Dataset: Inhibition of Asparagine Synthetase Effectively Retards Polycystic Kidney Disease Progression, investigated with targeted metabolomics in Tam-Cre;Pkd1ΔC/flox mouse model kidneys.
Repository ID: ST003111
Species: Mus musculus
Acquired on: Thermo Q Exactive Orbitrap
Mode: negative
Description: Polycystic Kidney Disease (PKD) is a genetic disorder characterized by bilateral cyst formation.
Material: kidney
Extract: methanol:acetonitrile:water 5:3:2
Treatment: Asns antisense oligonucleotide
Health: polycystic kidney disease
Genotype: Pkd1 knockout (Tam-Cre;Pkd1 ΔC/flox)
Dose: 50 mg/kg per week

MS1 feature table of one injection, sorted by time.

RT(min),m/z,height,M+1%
0.60,246.073,1.6e5,-
0.60,230.007,1.4e5,-
0.60,341.088,1.2e5,-
0.60,102.056,5.1e5,-
0.60,203.067,5.0e5,-
0.60,174.052,4.5e5,-
0.60,333.059,3.8e5,-
0.60,239.034,3.5e5,-
0.60,293.028,3.1e5,-
0.60,422.071,2.8e5,-
0.60,369.083,2.7e5,-
0.60,421.006,2.5e5,-
0.60,105.019,2.3e5,-
0.60,262.987,1.9e5,-
0.60,356.099,1.9e5,-
0.60,291.012,1.8e5,-
0.60,154.928,1.6e5,-
0.60,322.078,1.6e5,-
0.60,523.058,1.5e5,-
0.60,547.121,1.1e5,-
0.60,339.074,1.1e5,-
0.60,585.077,9.5e4,-
0.60,851.279,9.0e4,-
0.60,276.084,8.5e4,-
0.61,244.023,6.8e5,-
0.61,131.035,6.3e5,-
0.61,245.043,5.8e5,-
0.61,445.053,4.6e5,-
0.61,357.104,4.6e5,-
0.61,325.078,4.5e5,-
0.61,253.050,4.4e5,-
0.61,523.077,4.3e5,-
0.61,355.088,4.2e5,19
0.61,450.092,4.1e5,-
0.61,360.070,4.0e5,-
0.61,391.109,4.0e5,-
0.61,137.892,3.4e5,-
0.61,262.057,3.4e5,-
0.61,399.095,3.4e5,-
0.61,274.104,3.3e5,-
